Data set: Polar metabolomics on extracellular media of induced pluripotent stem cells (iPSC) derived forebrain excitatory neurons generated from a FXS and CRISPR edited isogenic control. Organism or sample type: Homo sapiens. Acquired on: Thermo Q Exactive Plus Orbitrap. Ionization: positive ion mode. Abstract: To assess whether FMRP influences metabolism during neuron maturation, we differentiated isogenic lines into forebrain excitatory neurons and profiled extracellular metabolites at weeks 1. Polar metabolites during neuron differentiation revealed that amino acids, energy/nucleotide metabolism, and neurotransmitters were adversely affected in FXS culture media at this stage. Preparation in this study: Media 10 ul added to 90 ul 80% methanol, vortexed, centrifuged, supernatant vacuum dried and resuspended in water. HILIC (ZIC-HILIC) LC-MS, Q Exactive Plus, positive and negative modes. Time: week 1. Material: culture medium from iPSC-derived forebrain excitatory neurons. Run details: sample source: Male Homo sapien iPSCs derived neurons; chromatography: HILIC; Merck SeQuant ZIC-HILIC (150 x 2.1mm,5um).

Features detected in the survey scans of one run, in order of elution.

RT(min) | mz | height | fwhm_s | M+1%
7.91 | 75.058 | 1.2e5 | 13 | -
7.91 | 217.067 | 1.0e5 | 14 | -
7.91 | 253.012 | 7.6e4 | 10 | -
7.91 | 559.138 | 6.9e4 | 17 | -
7.91 | 138.091 | 6.7e4 | 87 | -
7.91 | 128.107 | 6.4e4 | 66 | -
7.91 | 141.983 | 6.3e4 | 14 | -
7.91 | 239.049 | 6.1e4 | 16 | -
7.91 | 418.098 | 5.8e4 | 10 | -
7.91 | 258.094 | 5.2e4 | 13 | -
7.91 | 308.114 | 4.7e4 | 20 | -
7.91 | 521.179 | 4.0e4 | 12 | -
7.91 | 184.145 | 4.0e4 | 20 | -
7.93 | 380.151 | 4.2e5 | 13 | -
7.93 | 156.042 | 3.4e5 | 36 | -
7.93 | 202.107 | 2.6e5 | 20 | -
7.93 | 214.012 | 1.9e5 | 14 | -
7.93 | 319.093 | 1.6e5 | 14 | -
7.93 | 142.048 | 1.6e5 | 13 | -
7.93 | 120.023 | 1.5e5 | 14 | -
7.93 | 139.988 | 1.5e5 | 17 | -
7.93 | 436.083 | 1.2e5 | 14 | -
7.93 | 317.025 | 1.1e5 | 17 | -
7.93 | 169.072 | 1.1e5 | 29 | -
7.93 | 74.058 | 1.0e5 | 10 | -
7.93 | 353.122 | 9.7e4 | 14 | -
7.93 | 216.007 | 9.4e4 | 11 | -
7.93 | 195.113 | 7.3e4 | 45 | -
7.93 | 318.097 | 6.0e4 | 13 | -
7.93 | 382.149 | 5.9e4 | 9 | -
7.93 | 74.054 | 4.4e4 | 7 | -
7.96 | 193.095 | 2.5e5 | 29 | -
7.96 | 299.052 | 1.7e5 | 22 | -
7.96 | 180.062 | 1.3e5 | 23 | -
7.96 | 189.018 | 9.8e4 | 14 | -
7.96 | 167.090 | 9.4e4 | 46 | -
7.96 | 244.079 | 7.4e4 | 27 | -
7.96 | 98.097 | 5.8e4 | 59 | -
7.96 | 140.986 | 5.3e4 | 20 | -
7.96 | 74.066 | 5.2e4 | 9 | -
7.96 | 142.098 | 4.8e4 | 26 | -
7.98 | 130.086 | 3.4e5 | 88 | -
7.98 | 156.070 | 1.9e5 | 7 | -
7.98 | 126.091 | 1.3e5 | 37 | -
7.98 | 257.147 | 1.2e5 | 33 | -
7.98 | 176.092 | 1.1e5 | 20 | -
7.98 | 275.103 | 9.0e4 | 26 | -
7.98 | 144.993 | 8.2e4 | 22 | -
7.98 | 183.160 | 7.2e4 | 20 | -
7.98 | 314.084 | 7.0e4 | 12 | -
7.98 | 227.102 | 6.6e4 | 10 | -
7.98 | 129.074 | 5.4e4 | 10 | -
7.98 | 179.093 | 5.1e4 | 42 | -
8.00 | 228.086 | 2.4e5 | 17 | -
8.00 | 132.071 | 2.1e5 | 12 | -
8.00 | 204.066 | 1.3e5 | 26 | -
8.00 | 235.180 | 1.3e5 | 20 | -
8.00 | 392.151 | 1.2e5 | 7 | -
8.00 | 195.088 | 1.1e5 | 33 | -
8.00 | 175.119 | 7.7e4 | 36 | -
8.00 | 160.097 | 6.7e4 | 32 | -
8.00 | 216.123 | 6.3e4 | 17 | -
8.00 | 239.149 | 5.8e4 | 33 | -
8.00 | 270.093 | 5.6e4 | 9 | -
8.03 | 238.092 | 1.1e5 | 16 | -
8.03 | 286.071 | 9.7e4 | 9 | -
8.03 | 111.044 | 9.4e4 | 32 | -
8.03 | 134.081 | 6.0e4 | 17 | -
8.03 | 343.153 | 5.1e4 | 7 | -
8.03 | 103.055 | 4.9e4 | 16 | -
8.05 | 111.069 | 1.3e5 | 14 | -
8.05 | 153.102 | 1.1e5 | 61 | -
8.05 | 287.028 | 1.1e5 | 16 | -
8.05 | 414.133 | 9.7e4 | 12 | -
8.05 | 234.065 | 8.8e4 | 17 | -
8.05 | 235.075 | 8.2e4 | 26 | -
8.05 | 210.076 | 7.5e4 | 14 | -
8.05 | 154.049 | 6.7e4 | 24 | -
8.05 | 166.134 | 6.6e4 | 78 | -
8.05 | 81.034 | 4.8e4 | 17 | -
8.05 | 296.066 | 4.2e4 | 7 | -
8.08 | 101.108 | 4.7e5 | 6 | -
8.08 | 111.092 | 4.7e5 | 94 | -
8.08 | 445.165 | 4.4e5 | 29 | -
8.08 | 182.081 | 4.3e5 | 6 | -
8.08 | 190.107 | 3.7e5 | 51 | -
8.08 | 136.076 | 3.3e5 | 6 | -
8.08 | 143.118 | 2.9e5 | 13 | -
8.08 | 118.091 | 2.1e5 | 29 | -
8.08 | 80.050 | 2.0e5 | 48 | -
8.08 | 212.105 | 1.8e5 | 42 | -
8.08 | 186.124 | 1.7e5 | 14 | -
8.08 | 118.082 | 1.6e5 | 32 | -
8.08 | 198.112 | 1.6e5 | 43 | -
8.08 | 161.096 | 1.5e5 | 14 | -
8.08 | 279.170 | 1.5e5 | 16 | -
8.08 | 237.196 | 1.4e5 | 6 | -
8.08 | 169.134 | 1.4e5 | 7 | -
8.08 | 244.098 | 1.3e5 | 27 | -
8.08 | 118.083 | 1.3e5 | 25 | -
8.08 | 279.093 | 1.3e5 | 9 | -
8.08 | 277.062 | 1.2e5 | 24 | -
8.08 | 208.133 | 1.2e5 | 12 | -
8.08 | 365.207 | 1.1e5 | 55 | -
8.08 | 400.244 | 1.1e5 | 13 | -
8.08 | 129.139 | 1.1e5 | 33 | -
8.08 | 234.185 | 9.8e4 | 12 | -
8.08 | 184.060 | 9.5e4 | 42 | -
8.08 | 252.144 | 9.5e4 | 52 | -
8.08 | 196.080 | 8.6e4 | 17 | -
8.08 | 129.055 | 8.5e4 | 6 | -
8.08 | 197.129 | 8.3e4 | 43 | -
8.08 | 210.197 | 7.9e4 | 22 | -
8.08 | 167.118 | 7.6e4 | 53 | -
8.08 | 112.112 | 7.2e4 | 43 | -
8.08 | 163.098 | 6.4e4 | 74 | -
8.08 | 170.129 | 6.1e4 | 46 | -
8.08 | 198.124 | 6.0e4 | 9 | -
8.08 | 165.139 | 5.8e4 | 63 | -
8.08 | 140.107 | 5.7e4 | 13 | -
8.08 | 134.118 | 5.4e4 | 9 | -
8.08 | 146.117 | 4.5e4 | 16 | -
8.10 | 184.097 | 2.6e5 | 22 | -
8.10 | 405.199 | 1.1e5 | 39 | -
8.10 | 353.036 | 9.3e4 | 13 | -
8.10 | 168.066 | 8.3e4 | 29 | -
8.10 | 176.029 | 4.6e4 | 10 | -
8.12 | 112.087 | 4.4e5 | 27 | -
8.12 | 200.041 | 2.2e5 | 78 | -
8.12 | 390.045 | 2.0e5 | 14 | -
8.12 | 198.076 | 1.6e5 | 13 | -
8.12 | 428.275 | 6.3e4 | 10 | -
8.12 | 331.055 | 5.4e4 | 12 | -
8.15 | 156.085 | 3.3e5 | 22 | -
8.15 | 391.042 | 1.7e5 | 13 | -
8.15 | 94.062 | 1.3e5 | 13 | -
8.15 | 184.079 | 1.1e5 | 14 | -
8.15 | 96.064 | 9.7e4 | 26 | -
8.15 | 348.070 | 9.3e4 | 19 | -
8.15 | 194.077 | 8.3e4 | 12 | -
8.15 | 179.056 | 7.1e4 | 27 | -
8.15 | 156.102 | 5.7e4 | 62 | -
8.15 | 171.109 | 5.1e4 | 16 | -
8.15 | 237.076 | 5.1e4 | 10 | -
8.17 | 131.053 | 4.4e5 | 4 | -
8.17 | 156.095 | 1.1e5 | 42 | -
8.17 | 154.050 | 8.9e4 | 36 | -
8.17 | 291.118 | 6.8e4 | 19 | -
8.17 | 158.077 | 6.0e4 | 53 | -
8.17 | 126.103 | 3.9e4 | 12 | -
8.20 | 109.076 | 1.9e5 | 49 | -
8.20 | 156.057 | 1.3e5 | 16 | -
8.20 | 110.067 | 1.1e5 | 22 | -
8.20 | 156.087 | 1.1e5 | 43 | -
8.20 | 131.082 | 9.6e4 | 17 | -
8.20 | 123.092 | 9.3e4 | 39 | -
8.20 | 301.044 | 8.6e4 | 6 | -
8.20 | 181.028 | 7.9e4 | 10 | -
8.20 | 151.087 | 7.8e4 | 69 | -
8.20 | 346.097 | 6.7e4 | 19 | -
8.20 | 82.066 | 5.6e4 | 62 | -
8.20 | 156.090 | 4.9e4 | 23 | -
8.22 | 331.111 | 3.7e5 | 16 | -
8.22 | 367.066 | 2.8e5 | 40 | -
8.22 | 114.066 | 1.4e5 | 88 | -
8.22 | 154.098 | 1.1e5 | 61 | -
8.22 | 140.002 | 1.1e5 | 16 | -
8.22 | 156.093 | 9.0e4 | 10 | -
8.22 | 365.087 | 8.0e4 | 12 | -
8.22 | 254.021 | 7.4e4 | 40 | -
8.22 | 114.111 | 6.9e4 | 74 | -
8.22 | 600.135 | 6.8e4 | 26 | -
8.22 | 137.107 | 5.9e4 | 17 | -
8.22 | 219.073 | 5.2e4 | 13 | -
8.22 | 75.056 | 3.9e4 | 78 | -
8.24 | 147.070 | 2.4e5 | 9 | -
8.24 | 165.051 | 1.4e5 | 19 | -
8.24 | 152.071 | 1.3e5 | 62 | -
8.24 | 110.076 | 1.1e5 | 23 | -
8.24 | 147.067 | 9.7e4 | 14 | -
8.24 | 368.064 | 7.4e4 | 20 | -
8.24 | 340.111 | 6.9e4 | 27 | -
8.24 | 187.108 | 6.8e4 | 22 | -
8.24 | 175.144 | 4.9e4 | 16 | -
8.24 | 461.138 | 4.3e4 | 20 | -
8.24 | 121.084 | 3.5e4 | 17 | -
8.27 | 402.128 | 2.6e5 | 14 | -
8.27 | 331.092 | 1.9e5 | 10 | -
8.27 | 182.093 | 1.5e5 | 52 | -
8.27 | 380.047 | 1.4e5 | 14 | -
8.27 | 156.066 | 1.3e5 | 27 | -
8.27 | 557.099 | 1.3e5 | 14 | -
8.27 | 130.043 | 1.2e5 | 13 | -
8.27 | 324.115 | 1.0e5 | 13 | -
8.27 | 211.029 | 9.9e4 | 42 | -
8.27 | 194.033 | 9.3e4 | 24 | -
8.27 | 401.060 | 9.0e4 | 40 | -
8.27 | 349.109 | 6.9e4 | 12 | -
8.27 | 128.082 | 6.8e4 | 35 | -
8.27 | 179.118 | 6.5e4 | 30 | -
8.27 | 200.067 | 6.0e4 | 33 | -
8.27 | 166.046 | 5.3e4 | 17 | -
8.27 | 147.088 | 5.2e4 | 12 | -
8.29 | 81.045 | 3.1e5 | 99 | -
8.29 | 92.037 | 2.7e5 | 208 | -
8.29 | 253.023 | 2.0e5 | 78 | -
8.29 | 315.115 | 2.0e5 | 12 | -
8.29 | 166.098 | 1.6e5 | 27 | -
8.29 | 210.113 | 9.3e4 | 23 | -
8.29 | 359.091 | 8.8e4 | 12 | -
8.29 | 150.103 | 8.2e4 | 38 | -
8.29 | 105.066 | 7.5e4 | 36 | -
8.29 | 150.078 | 6.0e4 | 38 | -
8.29 | 178.098 | 5.7e4 | 25 | -
8.29 | 505.148 | 5.5e4 | 6 | -
8.29 | 91.095 | 5.2e4 | 62 | -
8.29 | 521.126 | 4.7e4 | 10 | -
8.32 | 142.123 | 3.9e5 | 17 | -
8.32 | 144.982 | 3.7e5 | 68 | -
8.32 | 220.108 | 1.9e5 | 17 | -
8.32 | 142.134 | 1.9e5 | 49 | -
8.32 | 204.087 | 1.9e5 | 26 | -
8.32 | 185.032 | 1.8e5 | 13 | -
8.32 | 134.071 | 1.8e5 | 38 | -
8.32 | 136.087 | 1.6e5 | 14 | -
8.32 | 337.097 | 1.5e5 | 12 | -
8.32 | 82.053 | 1.5e5 | 36 | -
8.32 | 202.097 | 1.4e5 | 23 | -
8.32 | 85.029 | 1.3e5 | 13 | -
8.32 | 154.086 | 1.3e5 | 36 | -
8.32 | 186.076 | 1.3e5 | 9 | -
8.32 | 238.118 | 1.1e5 | 17 | -
8.32 | 225.087 | 1.0e5 | 12 | -
8.32 | 190.098 | 9.8e4 | 10 | -
8.32 | 226.050 | 9.4e4 | 19 | -
8.32 | 169.097 | 9.1e4 | 42 | -
8.32 | 181.097 | 8.8e4 | 39 | -
8.32 | 162.103 | 8.5e4 | 9 | -
8.32 | 183.113 | 8.1e4 | 26 | -
8.32 | 169.986 | 7.8e4 | 10 | -
8.32 | 164.071 | 7.6e4 | 20 | -
8.32 | 340.093 | 6.8e4 | 17 | -
8.32 | 156.015 | 5.3e4 | 20 | -
8.32 | 199.987 | 4.8e4 | 16 | -
8.32 | 154.123 | 3.9e4 | 30 | -
8.34 | 156.082 | 3.6e5 | 49 | -
8.34 | 110.060 | 3.1e5 | 33 | -
8.34 | 138.103 | 2.8e5 | 43 | -
8.34 | 146.093 | 2.1e5 | 14 | -
8.34 | 255.097 | 1.7e5 | 6 | -
8.34 | 126.022 | 1.6e5 | 13 | -
8.34 | 126.066 | 1.3e5 | 109 | -
8.34 | 211.108 | 1.3e5 | 19 | -
8.34 | 358.065 | 1.3e5 | 14 | -
8.34 | 141.066 | 1.2e5 | 171 | -
8.34 | 232.040 | 1.0e5 | 85 | -
8.34 | 353.074 | 9.3e4 | 10 | -
8.34 | 140.071 | 9.1e4 | 25 | -
8.34 | 155.082 | 7.1e4 | 42 | -
8.34 | 284.197 | 6.6e4 | 12 | -
8.34 | 108.056 | 6.1e4 | 36 | -
8.34 | 85.042 | 5.0e4 | 10 | -
8.36 | 130.045 | 3.4e5 | 14 | -
8.36 | 147.071 | 3.1e5 | 13 | -
8.36 | 147.084 | 1.5e5 | 12 | -
8.36 | 210.072 | 1.2e5 | 19 | -
8.36 | 147.058 | 1.0e5 | 13 | -
8.36 | 147.091 | 8.2e4 | 17 | -
8.36 | 260.074 | 8.1e4 | 17 | -
8.36 | 165.102 | 7.5e4 | 43 | -
8.36 | 185.128 | 5.7e4 | 12 | -
8.36 | 164.082 | 4.8e4 | 20 | -
8.36 | 209.038 | 4.5e4 | 22 | -
8.36 | 118.099 | 3.5e4 | 19 | -
8.39 | 209.033 | 2.4e5 | 80 | -
8.39 | 369.061 | 1.1e5 | 43 | -
8.39 | 112.040 | 1.0e5 | 16 | -
8.39 | 130.036 | 9.9e4 | 16 | -
8.39 | 155.043 | 8.6e4 | 12 | -
8.39 | 255.018 | 7.0e4 | 30 | -
8.39 | 339.059 | 5.9e4 | 14 | -
8.39 | 113.091 | 5.0e4 | 36 | -
8.39 | 134.118 | 4.7e4 | 43 | -
8.39 | 206.092 | 4.4e4 | 19 | -
8.39 | 239.113 | 4.2e4 | 17 | -
8.39 | 110.083 | 3.9e4 | 35 | -
8.41 | 290.084 | 3.9e5 | 14 | 16
8.41 | 124.087 | 2.3e5 | 136 | -
8.41 | 87.056 | 1.7e5 | 20 | -
8.41 | 111.069 | 1.7e5 | 9 | -
8.41 | 156.060 | 1.3e5 | 17 | -
8.41 | 124.041 | 1.3e5 | 37 | -
8.41 | 147.061 | 8.9e4 | 12 | -
8.41 | 251.989 | 5.6e4 | 23 | -
8.41 | 157.028 | 4.4e4 | 20 | -
8.44 | 156.042 | 2.5e5 | 19 | -
8.44 | 250.093 | 1.5e5 | 16 | -
8.44 | 312.066 | 8.9e4 | 13 | -
8.44 | 118.092 | 8.2e4 | 16 | -
8.44 | 116.035 | 6.1e4 | 12 | -
8.44 | 94.066 | 5.5e4 | 36 | -
8.44 | 533.156 | 5.2e4 | 6 | -
8.44 | 205.082 | 4.9e4 | 19 | -
8.44 | 127.039 | 4.5e4 | 12 | -
8.44 | 104.037 | 4.4e4 | 19 | -
8.44 | 162.091 | 3.9e4 | 22 | -
8.46 | 731.164 | 3.0e5 | 14 | 40
8.46 | 177.025 | 2.1e5 | 12 | -
8.46 | 381.079 | 1.5e5 | 20 | -
8.46 | 75.094 | 4.1e4 | 14 | -
8.48 | 128.954 | 2.3e5 | 14 | -
8.48 | 118.091 | 1.1e5 | 109 | -
8.48 | 103.087 | 9.2e4 | 23 | -
8.48 | 360.150 | 8.7e4 | 7 | -
8.48 | 118.083 | 8.1e4 | 10 | -
8.48 | 219.073 | 7.0e4 | 12 | -
8.48 | 295.114 | 5.6e4 | 9 | -
8.48 | 276.119 | 5.1e4 | 9 | -
8.48 | 183.113 | 4.4e4 | 16 | -
8.48 | 203.184 | 3.7e4 | 12 | -
8.51 | 167.081 | 6.1e4 | 39 | -
8.51 | 387.087 | 4.7e4 | 7 | -
8.51 | 198.124 | 3.8e4 | 7 | -
8.51 | 218.039 | 3.6e4 | 7 | -
8.51 | 88.087 | 3.0e4 | 10 | -
8.53 | 214.082 | 1.4e5 | 20 | -
8.53 | 153.066 | 9.9e4 | 29 | -
8.53 | 148.087 | 9.4e4 | 27 | -
8.53 | 164.029 | 6.4e4 | 25 | -
8.53 | 109.102 | 4.4e4 | 89 | -
8.53 | 267.097 | 4.1e4 | 9 | -
8.53 | 353.207 | 3.3e4 | 13 | -
8.56 | 118.082 | 1.1e5 | 10 | -
8.56 | 192.138 | 5.0e4 | 89 | -
8.56 | 226.082 | 3.9e4 | 12 | -
8.56 | 122.060 | 3.8e4 | 20 | -
8.56 | 428.275 | 3.7e4 | 20 | -
8.56 | 156.981 | 3.5e4 | 14 | -
8.56 | 236.164 | 3.1e4 | 9 | -
8.56 | 84.057 | 2.8e4 | 12 | -
8.58 | 70.066 | 2.9e5 | 86 | -
8.58 | 578.196 | 5.0e4 | 17 | -
8.58 | 120.045 | 4.8e4 | 13 | -
8.58 | 112.095 | 3.6e4 | 22 | -
8.61 | 234.054 | 4.0e4 | 28 | -
8.63 | 88.040 | 2.9e5 | 6 | -
8.63 | 110.060 | 2.2e5 | 33 | -
8.63 | 139.050 | 9.9e4 | 28 | -
8.63 | 180.033 | 4.5e4 | 9 | -
8.63 | 180.113 | 2.9e4 | 14 | -
8.65 | 190.071 | 1.0e5 | 41 | -
8.65 | 87.045 | 8.2e4 | 13 | -
8.65 | 156.063 | 6.3e4 | 22 | -
8.65 | 288.015 | 5.6e4 | 35 | -
8.65 | 233.124 | 5.2e4 | 12 | -
8.65 | 203.114 | 3.6e4 | 10 | -
8.65 | 136.064 | 3.5e4 | 13 | -
8.68 | 111.069 | 2.2e5 | 10 | -
8.68 | 115.089 | 1.6e5 | 22 | -
8.68 | 203.051 | 9.4e4 | 17 | -
8.68 | 158.084 | 9.0e4 | 28 | -
8.68 | 600.283 | 8.0e4 | 30 | -
8.68 | 185.023 | 5.0e4 | 20 | -
8.68 | 110.077 | 4.7e4 | 22 | -
8.68 | 150.066 | 3.7e4 | 12 | -
8.68 | 126.103 | 3.7e4 | 12 | -
8.68 | 237.164 | 3.5e4 | 12 | -
8.70 | 156.083 | 4.4e5 | 62 | -
8.70 | 317.039 | 1.6e5 | 19 | -
8.70 | 398.045 | 8.6e4 | 17 | -
8.70 | 156.140 | 7.3e4 | 19 | -
8.70 | 279.093 | 4.5e4 | 97 | -
8.73 | 339.021 | 1.2e5 | 17 | -
8.73 | 214.067 | 1.0e5 | 16 | -
8.73 | 219.029 | 7.1e4 | 14 | -
8.73 | 212.085 | 6.1e4 | 10 | -
8.73 | 509.093 | 5.6e4 | 13 | -
8.73 | 267.012 | 4.7e4 | 9 | -
8.73 | 169.072 | 4.0e4 | 94 | -
8.73 | 288.994 | 3.9e4 | 9 | -
8.73 | 208.170 | 3.3e4 | 17 | -
8.75 | 367.164 | 3.3e5 | 22 | 17
8.75 | 255.044 | 3.2e5 | 17 | 14
8.75 | 233.062 | 3.0e5 | 14 | 15
8.75 | 271.021 | 2.7e5 | 19 | -
8.75 | 82.053 | 1.6e5 | 20 | -
8.75 | 249.039 | 1.5e5 | 16 | -
8.75 | 290.066 | 1.5e5 | 14 | -
8.75 | 138.066 | 1.4e5 | 72 | -
8.75 | 382.068 | 1.1e5 | 17 | -
8.75 | 582.273 | 1.0e5 | 33 | -
8.75 | 180.062 | 9.7e4 | 26 | -
8.75 | 230.045 | 7.3e4 | 19 | -
8.75 | 319.034 | 6.8e4 | 23 | -
8.75 | 175.119 | 6.4e4 | 17 | -
8.75 | 244.078 | 6.3e4 | 16 | -
8.75 | 199.986 | 6.2e4 | 30 | -
8.75 | 503.075 | 6.2e4 | 12 | -
8.75 | 267.050 | 5.4e4 | 9 | -
8.75 | 236.081 | 5.0e4 | 16 | -
